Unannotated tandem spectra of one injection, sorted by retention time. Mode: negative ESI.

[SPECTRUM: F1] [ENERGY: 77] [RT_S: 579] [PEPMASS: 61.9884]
        m/z  norm. int.
=======================
    61.9885         100
    45.9935           6

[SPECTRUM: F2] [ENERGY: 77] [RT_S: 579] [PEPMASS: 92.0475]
        m/z  norm. int.
=======================
    92.0476         100
    65.0147          10
    59.7924           6
    71.8041           6
    45.1578           6
    68.6306           6

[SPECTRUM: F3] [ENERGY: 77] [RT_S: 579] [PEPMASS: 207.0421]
        m/z  norm. int.
=======================
    61.9885         100
    56.0779          10
   108.3765          10
   123.5866           9
    62.5302           8
    51.6059           8

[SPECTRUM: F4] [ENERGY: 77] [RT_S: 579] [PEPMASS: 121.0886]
        m/z  norm. int.
=======================
   121.0891         100
    90.8458          14
    43.4299          14
    95.4397          14
    55.4772          13

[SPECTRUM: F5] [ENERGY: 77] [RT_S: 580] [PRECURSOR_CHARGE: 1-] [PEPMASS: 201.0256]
        m/z  norm. int.
=======================
    59.0139         100
   157.0359           8
   201.0256           6
   123.8099           2
    53.4756           2
    85.4183           2
    84.2193           2
   192.3440           2
    91.3220           2

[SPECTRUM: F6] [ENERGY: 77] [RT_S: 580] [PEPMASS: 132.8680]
        m/z  norm. int.
=======================
   132.8680         100
    76.9291           6
    94.5115           5
    86.8880           5
    57.2111           5
    62.6366           5

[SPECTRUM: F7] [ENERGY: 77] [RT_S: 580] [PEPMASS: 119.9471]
        m/z  norm. int.
=======================
    61.9884         100
   102.7843           6
   101.3091           5
   103.4209           5

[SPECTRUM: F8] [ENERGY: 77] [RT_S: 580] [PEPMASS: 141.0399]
        m/z  norm. int.
=======================
    59.0139         100

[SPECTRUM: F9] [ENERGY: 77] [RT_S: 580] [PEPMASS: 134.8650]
        m/z  norm. int.
=======================
   134.8656         100
    95.6258           5
    74.9323           4

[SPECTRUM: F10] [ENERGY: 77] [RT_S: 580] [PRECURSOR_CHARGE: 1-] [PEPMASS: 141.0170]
        m/z  norm. int.
=======================
    59.0139         100

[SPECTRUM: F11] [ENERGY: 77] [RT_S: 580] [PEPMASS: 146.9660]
        m/z  norm. int.
=======================
    61.9885         100
    45.9935           5

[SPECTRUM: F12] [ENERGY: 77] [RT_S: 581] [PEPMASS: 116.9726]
        m/z  norm. int.
=======================
    99.9261         100
    59.0142          46
    63.6762          41
    91.3451          37
    63.8555          34
    70.3294          32
    52.4045          32
    70.3238          31

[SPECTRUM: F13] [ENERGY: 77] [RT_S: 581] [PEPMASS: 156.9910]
        m/z  norm. int.
=======================
    59.0139         100
    88.7300           6
    79.4874           5
    52.3722           5
    57.9161           4
    98.1601           4

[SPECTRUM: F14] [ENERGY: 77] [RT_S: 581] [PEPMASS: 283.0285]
        m/z  norm. int.
=======================
    59.0140         100
   201.0255          86
    64.9512          25
   164.9058          24
    89.1018          21

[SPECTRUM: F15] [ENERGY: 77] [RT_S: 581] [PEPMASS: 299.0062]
        m/z  norm. int.
=======================
    59.0140         100
   217.0033          67
   161.1185          37
    67.1518          36
   198.6115          32
    65.2719          29

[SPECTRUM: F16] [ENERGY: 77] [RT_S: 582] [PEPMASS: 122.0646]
        m/z  norm. int.
=======================
    76.0316         100
    61.9884          43
   122.0648          25
    94.0302           7

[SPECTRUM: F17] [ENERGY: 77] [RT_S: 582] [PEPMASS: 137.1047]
        m/z  norm. int.
=======================
   137.1048         100
   105.1533           9
    62.8392           8
    82.6691           8
    50.3364           7

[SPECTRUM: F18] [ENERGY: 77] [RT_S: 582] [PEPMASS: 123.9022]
        m/z  norm. int.
=======================
   123.9021         100
    78.1664          11
    58.1218           9
    44.1323           8
    42.6947           8

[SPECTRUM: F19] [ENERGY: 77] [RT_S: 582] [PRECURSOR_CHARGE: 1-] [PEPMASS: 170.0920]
        m/z  norm. int.
=======================
   170.0926         100
    75.2718          83
    65.9673          71
    84.7142          69
    63.7800          66
    69.3254          59

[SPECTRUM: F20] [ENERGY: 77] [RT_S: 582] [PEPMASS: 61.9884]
        m/z  norm. int.
=======================
    61.9884         100
    45.9935           7

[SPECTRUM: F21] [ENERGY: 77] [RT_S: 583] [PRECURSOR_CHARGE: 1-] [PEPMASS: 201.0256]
        m/z  norm. int.
=======================
    59.0139         100
   201.0266           9
   157.0353           9
    95.8709           2

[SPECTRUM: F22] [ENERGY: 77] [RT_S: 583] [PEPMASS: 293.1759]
        m/z  norm. int.
=======================
   221.1553         100
   236.1051          65
   220.1476          64
    68.0542          14

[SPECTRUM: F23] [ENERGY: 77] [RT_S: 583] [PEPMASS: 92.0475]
        m/z  norm. int.
=======================
    92.0476         100
    59.9259           7
    66.0575           6

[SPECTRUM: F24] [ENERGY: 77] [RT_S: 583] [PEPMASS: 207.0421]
        m/z  norm. int.
=======================
    61.9884         100
    83.4660          10
    90.2056           9

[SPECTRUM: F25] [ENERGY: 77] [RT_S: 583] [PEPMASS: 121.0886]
        m/z  norm. int.
=======================
   121.0884         100
    86.0290          15
    43.0066          14
    67.9015          13

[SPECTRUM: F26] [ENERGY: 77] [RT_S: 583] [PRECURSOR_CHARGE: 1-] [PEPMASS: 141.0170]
        m/z  norm. int.
=======================
    59.0139         100

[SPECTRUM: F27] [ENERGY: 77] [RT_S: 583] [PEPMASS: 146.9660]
        m/z  norm. int.
=======================
    61.9884         100
    45.9935           4

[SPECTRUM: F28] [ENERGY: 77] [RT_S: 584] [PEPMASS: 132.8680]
        m/z  norm. int.
=======================
   132.8681         100
   119.8841           4
    69.3239           3
   115.7004           3
    92.9741           3
    73.7566           3
    75.1264           3

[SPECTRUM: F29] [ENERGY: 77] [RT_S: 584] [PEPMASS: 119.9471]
        m/z  norm. int.
=======================
    61.9885         100
    65.5705           5
    78.3588           5
    77.3825           4
    93.0609           4
    50.1414           4
    90.3648           4

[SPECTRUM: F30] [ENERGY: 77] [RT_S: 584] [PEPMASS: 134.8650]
        m/z  norm. int.
=======================
   134.8654         100
    61.2713           4
    44.9983           4
    43.3741           4

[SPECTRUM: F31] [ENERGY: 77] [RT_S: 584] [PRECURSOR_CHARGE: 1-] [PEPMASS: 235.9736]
        m/z  norm. int.
=======================
    59.0140         100
   155.6261          23
   108.8106          23
    50.9035          21

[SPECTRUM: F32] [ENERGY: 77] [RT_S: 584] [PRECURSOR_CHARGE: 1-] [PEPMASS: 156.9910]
        m/z  norm. int.
=======================
    59.0139         100
    52.9957           4
   112.0862           4

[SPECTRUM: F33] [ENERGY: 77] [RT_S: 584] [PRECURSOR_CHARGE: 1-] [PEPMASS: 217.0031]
        m/z  norm. int.
=======================
    59.0139         100
   174.9926          33
   217.0045           8
   109.9031           3
    58.9636           3

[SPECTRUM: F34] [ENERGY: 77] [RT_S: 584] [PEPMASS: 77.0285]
        m/z  norm. int.
=======================
    77.0286         100
    64.4952           4
    68.1217           4
    55.9795           3
    41.6695           3

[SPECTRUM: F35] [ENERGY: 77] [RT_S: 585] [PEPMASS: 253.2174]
        m/z  norm. int.
=======================
   253.2172         100
   209.1544          12

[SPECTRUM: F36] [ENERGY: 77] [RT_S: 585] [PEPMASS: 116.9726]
        m/z  norm. int.
=======================
    99.9264         100
    41.4780          35
    46.9120          34

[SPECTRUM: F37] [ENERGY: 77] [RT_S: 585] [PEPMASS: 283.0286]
        m/z  norm. int.
=======================
    59.0140         100
   201.0255          61
   136.0746          28
    95.0673          28

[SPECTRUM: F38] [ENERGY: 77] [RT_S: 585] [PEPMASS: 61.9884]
        m/z  norm. int.
=======================
    61.9884         100
    45.9935           6

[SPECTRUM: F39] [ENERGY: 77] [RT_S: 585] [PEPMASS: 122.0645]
        m/z  norm. int.
=======================
    76.0315         100
    61.9886          56
   122.0646          20
    57.9421           7

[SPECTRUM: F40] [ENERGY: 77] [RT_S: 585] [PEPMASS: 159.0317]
        m/z  norm. int.
=======================
    77.0286         100
   116.9290          27
    59.0140          27
    99.9265          15
   114.9493           9

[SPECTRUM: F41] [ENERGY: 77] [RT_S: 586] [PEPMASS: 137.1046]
        m/z  norm. int.
=======================
   137.1046         100
    68.4380           9
   135.3476           8

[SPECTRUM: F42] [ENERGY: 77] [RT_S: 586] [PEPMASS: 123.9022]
        m/z  norm. int.
=======================
   123.9023         100
    97.1768           8
    44.3865           7
    63.4888           7

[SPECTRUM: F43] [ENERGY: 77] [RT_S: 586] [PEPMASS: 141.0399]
        m/z  norm. int.
=======================
    59.0139         100

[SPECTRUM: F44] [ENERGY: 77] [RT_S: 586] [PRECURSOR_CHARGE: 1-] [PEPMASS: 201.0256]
        m/z  norm. int.
=======================
    59.0139         100
   201.0260          10
   157.0364           5
    89.5084           2
   107.7655           2
   101.5479           2

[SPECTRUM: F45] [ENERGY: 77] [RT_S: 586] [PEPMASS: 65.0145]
        m/z  norm. int.
=======================
    65.0146         100

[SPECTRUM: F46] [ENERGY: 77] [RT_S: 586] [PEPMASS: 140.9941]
        m/z  norm. int.
=======================
    59.0139         100

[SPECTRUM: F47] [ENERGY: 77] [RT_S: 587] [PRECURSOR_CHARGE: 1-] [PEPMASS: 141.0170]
        m/z  norm. int.
=======================
    59.0139         100

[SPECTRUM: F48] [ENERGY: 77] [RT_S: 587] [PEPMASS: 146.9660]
        m/z  norm. int.
=======================
    61.9884         100
    45.9935           4

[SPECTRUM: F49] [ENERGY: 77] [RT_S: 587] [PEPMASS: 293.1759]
        m/z  norm. int.
=======================
   221.1545         100
   236.1044          58
   220.1467          37
    66.9020          13
   259.3208          12
   221.7448          11

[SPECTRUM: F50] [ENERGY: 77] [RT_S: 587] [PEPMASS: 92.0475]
        m/z  norm. int.
=======================
    92.0475         100
    65.0146          14
    42.9669           8

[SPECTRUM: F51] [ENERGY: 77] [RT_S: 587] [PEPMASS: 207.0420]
        m/z  norm. int.
=======================
    61.9884         100
   116.1010           6
    51.3409           6
    47.1042           6
    51.1788           6
    99.5594           6
   122.0646           6

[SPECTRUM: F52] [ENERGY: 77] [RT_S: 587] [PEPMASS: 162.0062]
        m/z  norm. int.
=======================
    61.9885         100
   102.7308          11
    84.0590          11
    99.5867          10
   106.5470          10
    52.7018          10
    57.1747           9

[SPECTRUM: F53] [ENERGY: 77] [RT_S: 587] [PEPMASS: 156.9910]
        m/z  norm. int.
=======================
    59.0139         100
   112.9228           7
   128.0059           4

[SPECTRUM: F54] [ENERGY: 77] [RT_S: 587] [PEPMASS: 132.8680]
        m/z  norm. int.
=======================
   132.8681         100
   124.2160           5
    92.2587           5
    61.3520           5
    71.8356           4
    42.2716           4
    56.1736           4
    56.5401           4
    59.1621           4
    74.6210           4

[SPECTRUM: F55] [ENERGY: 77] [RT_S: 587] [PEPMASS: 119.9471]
        m/z  norm. int.
=======================
    61.9884         100
    40.0760           5
    77.2678           5
    72.8602           5
    45.9937           5
    69.7274           5
    56.2190           4
    78.7441           4

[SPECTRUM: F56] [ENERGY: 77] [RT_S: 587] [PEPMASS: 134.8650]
        m/z  norm. int.
=======================
   134.8654         100
   130.6075           6
    95.4152           5
    44.6735           5
    57.2003           5
    41.4220           5
    65.7173           5
   119.8169           4
    46.4011           4
    42.7805           4

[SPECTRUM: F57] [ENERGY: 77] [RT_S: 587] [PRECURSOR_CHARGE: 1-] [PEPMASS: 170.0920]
        m/z  norm. int.
=======================
   153.0656         100
    41.3800          99
    46.7767          81
    43.6975          74
    77.5059          72
    41.7782          69
    51.7920          68
    95.4926          68

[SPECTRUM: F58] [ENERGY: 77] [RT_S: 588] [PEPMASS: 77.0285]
        m/z  norm. int.
=======================
    77.0286         100
    58.7448           1
    51.4523           1

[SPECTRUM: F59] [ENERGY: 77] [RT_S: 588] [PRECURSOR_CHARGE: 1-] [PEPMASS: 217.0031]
        m/z  norm. int.
=======================
    59.0139         100
   174.9926          35
   217.0039          10
   110.9540           2

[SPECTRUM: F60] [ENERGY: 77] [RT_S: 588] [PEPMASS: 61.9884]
        m/z  norm. int.
=======================
    61.9884         100
    45.9935           6

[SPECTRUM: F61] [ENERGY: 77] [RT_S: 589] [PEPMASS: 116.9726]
        m/z  norm. int.
=======================
    99.9260         100
    63.0950          33
    59.0139          32

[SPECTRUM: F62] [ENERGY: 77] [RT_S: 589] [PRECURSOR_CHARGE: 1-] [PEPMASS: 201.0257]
        m/z  norm. int.
=======================
    59.0139         100
   157.0357           9
   201.0257           8
    57.0838           2

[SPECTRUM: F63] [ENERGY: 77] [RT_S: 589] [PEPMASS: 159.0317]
        m/z  norm. int.
=======================
    77.0286         100
    59.0139          20
   116.9287          18
    99.9256           8
   114.9499           7

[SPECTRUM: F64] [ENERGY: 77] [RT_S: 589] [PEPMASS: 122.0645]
        m/z  norm. int.
=======================
    76.0315         100
    61.9884          45
   122.0648          22
    71.9005           8

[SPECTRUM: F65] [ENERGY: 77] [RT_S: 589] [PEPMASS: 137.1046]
        m/z  norm. int.
=======================
   137.1049         100
   103.3213           8

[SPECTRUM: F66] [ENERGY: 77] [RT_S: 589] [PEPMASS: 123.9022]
        m/z  norm. int.
=======================
   123.9024         100
   100.5188           9
    93.1120           9
    58.7367           8
    40.6156           8
    45.8922           8
    42.9138           7

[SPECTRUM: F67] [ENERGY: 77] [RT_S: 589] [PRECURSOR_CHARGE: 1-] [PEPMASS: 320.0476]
        m/z  norm. int.
=======================
    61.9886         100
    55.9722          73
   182.6316          72
    64.6411          68
   197.2888          68
   172.7682          67
    78.1926          64

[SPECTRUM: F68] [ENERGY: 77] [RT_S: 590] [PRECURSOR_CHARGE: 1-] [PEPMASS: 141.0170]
        m/z  norm. int.
=======================
    59.0139         100

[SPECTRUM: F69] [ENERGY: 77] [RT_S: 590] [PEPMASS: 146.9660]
        m/z  norm. int.
=======================
    61.9885         100
    45.9935           4

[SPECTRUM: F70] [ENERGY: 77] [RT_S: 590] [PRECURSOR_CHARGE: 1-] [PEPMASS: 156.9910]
        m/z  norm. int.
=======================
    59.0139         100
    97.9130           3

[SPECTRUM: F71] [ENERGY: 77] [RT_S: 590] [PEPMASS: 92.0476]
        m/z  norm. int.
=======================
    92.0477         100
    65.0147          10
    48.4566           6

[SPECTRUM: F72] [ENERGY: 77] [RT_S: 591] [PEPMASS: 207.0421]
        m/z  norm. int.
=======================
    61.9885         100
    87.5788          13
    56.3066          12
    60.2401          11

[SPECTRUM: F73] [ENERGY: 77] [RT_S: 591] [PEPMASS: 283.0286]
        m/z  norm. int.
=======================
    59.0140         100
   201.0257          44
   280.1354          34
   196.0605          29

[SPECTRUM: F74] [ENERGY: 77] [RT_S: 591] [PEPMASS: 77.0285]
        m/z  norm. int.
=======================
    77.0286         100
    67.9251           2
    55.5705           2

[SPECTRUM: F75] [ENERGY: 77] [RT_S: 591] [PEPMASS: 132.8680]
        m/z  norm. int.
=======================
   132.8681         100
    65.0144           4
    92.2967           4

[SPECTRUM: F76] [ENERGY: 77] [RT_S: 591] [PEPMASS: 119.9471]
        m/z  norm. int.
=======================
    61.9885         100
    45.9935           6
    96.0925           5
    75.0474           4

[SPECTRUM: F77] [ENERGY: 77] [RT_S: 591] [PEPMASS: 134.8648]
        m/z  norm. int.
=======================
   134.8655         100
    47.3424           5
    45.7034           5
    40.2870           4
    59.2376           4
    53.9915           4
    49.0152           4

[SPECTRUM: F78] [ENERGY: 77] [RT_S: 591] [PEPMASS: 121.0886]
        m/z  norm. int.
=======================
   121.0888         100
    52.4557          11
    73.6646          11
    47.8574          10

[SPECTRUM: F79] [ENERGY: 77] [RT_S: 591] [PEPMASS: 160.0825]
        m/z  norm. int.
=======================
   160.0823         100
    98.0630          47
   143.0560          39
    88.0423          22

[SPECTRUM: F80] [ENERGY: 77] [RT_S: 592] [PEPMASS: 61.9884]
        m/z  norm. int.
=======================
    61.9885         100
    45.9935           6

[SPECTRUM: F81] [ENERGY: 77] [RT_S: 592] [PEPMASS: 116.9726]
        m/z  norm. int.
=======================
    99.9259         100
    75.7227          56
    85.1830          51
    71.1223          47
    59.2495          47
    56.6215          46
    59.3150          46
   113.5644          46
    88.0504          45
    51.5087          43

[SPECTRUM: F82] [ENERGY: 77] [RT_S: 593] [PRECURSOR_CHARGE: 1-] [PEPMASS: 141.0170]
        m/z  norm. int.
=======================
    59.0139         100

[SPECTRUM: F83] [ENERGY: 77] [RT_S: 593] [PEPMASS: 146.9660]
        m/z  norm. int.
=======================
    61.9884         100
    45.9935           4

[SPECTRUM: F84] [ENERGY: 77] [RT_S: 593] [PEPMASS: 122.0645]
        m/z  norm. int.
=======================
    76.0316         100
    61.9886          64
   122.0650          21
    40.9871          11

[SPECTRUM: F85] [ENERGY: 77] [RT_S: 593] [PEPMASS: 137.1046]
        m/z  norm. int.
=======================
   137.1048         100
    60.0370          10
   135.1127           8
    94.0687           8

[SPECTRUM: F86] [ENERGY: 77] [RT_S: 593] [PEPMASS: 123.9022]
        m/z  norm. int.
=======================
   123.9022         100
    46.1057           8
    56.4154           7
    48.8737           7
    45.0468           7

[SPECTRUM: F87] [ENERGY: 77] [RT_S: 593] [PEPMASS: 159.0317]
        m/z  norm. int.
=======================
   116.9287         100
    77.0288          77
    59.0140          50
   114.9493          42
    99.9262          39
   104.9111          17

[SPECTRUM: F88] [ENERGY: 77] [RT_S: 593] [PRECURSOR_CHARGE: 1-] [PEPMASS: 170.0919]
        m/z  norm. int.
=======================
   153.0651         100
    53.7966          46
    50.7911          46
    61.9327          44
   102.1297          43
    62.3672          41

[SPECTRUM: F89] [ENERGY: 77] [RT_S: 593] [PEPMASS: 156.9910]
        m/z  norm. int.
=======================
    59.0139         100
    62.5562           4
    92.2839           4
    55.2393           4
   129.7235           4
    56.8620           3

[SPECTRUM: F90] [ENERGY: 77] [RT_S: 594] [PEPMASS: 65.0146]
        m/z  norm. int.
=======================
    65.0146         100
    58.2400           8

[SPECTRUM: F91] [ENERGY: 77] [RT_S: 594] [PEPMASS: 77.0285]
        m/z  norm. int.
=======================
    77.0286         100
    61.6332           4
    68.2103           4
    62.9207           4

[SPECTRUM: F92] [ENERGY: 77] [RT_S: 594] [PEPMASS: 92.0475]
        m/z  norm. int.
=======================
    92.0476         100
    65.0148          16
    54.6558           9

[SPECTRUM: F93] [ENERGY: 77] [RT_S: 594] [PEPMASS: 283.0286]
        m/z  norm. int.
=======================
    59.0140         100
    72.7275          32
    68.4080          28
    62.1314          28
   104.6741          28

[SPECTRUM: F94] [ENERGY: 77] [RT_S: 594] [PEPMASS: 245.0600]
        m/z  norm. int.
=======================
   160.0829         100
    61.9886          57
    99.6707          21
   209.3498          20
   132.5513          19
    73.6329          19
    97.0834          19
    60.5246          19
   235.6564          18

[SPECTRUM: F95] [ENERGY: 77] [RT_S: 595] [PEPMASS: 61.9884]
        m/z  norm. int.
=======================
    61.9885         100
    45.9935           6

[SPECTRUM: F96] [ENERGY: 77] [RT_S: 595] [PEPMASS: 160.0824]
        m/z  norm. int.
=======================
   160.0826         100
    98.0628          77
   143.0554          53
   115.0892          18
    74.0162          14
    90.0388          12
    70.0404          12
    70.9192          12
   133.1122          11

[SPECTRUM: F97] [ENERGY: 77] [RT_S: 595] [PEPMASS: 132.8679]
        m/z  norm. int.
=======================
   132.8682         100
   102.3638           4
    90.8370           4
    45.9388           3
    88.5341           3

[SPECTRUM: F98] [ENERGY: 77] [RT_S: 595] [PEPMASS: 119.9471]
        m/z  norm. int.
=======================
    61.9884         100
    51.4506           6
    45.9934           6
    76.4827           5
    80.6389           5

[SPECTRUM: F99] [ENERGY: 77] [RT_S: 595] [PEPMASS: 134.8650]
        m/z  norm. int.
=======================
   134.8654         100
    72.9087           4
   113.7407           4
    54.6789           4
   125.8117           3

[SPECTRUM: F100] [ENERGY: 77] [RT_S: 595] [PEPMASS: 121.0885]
        m/z  norm. int.
=======================
   121.0886         100
    61.7072          13
    82.0968          11

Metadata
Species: Escherichia coli
MS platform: Thermo Orbitrap Exploris 240
Strain: clinical isolate
Dose: 4x MIC
Material: bacterial cell pellet
Time: 2 h
Dataset: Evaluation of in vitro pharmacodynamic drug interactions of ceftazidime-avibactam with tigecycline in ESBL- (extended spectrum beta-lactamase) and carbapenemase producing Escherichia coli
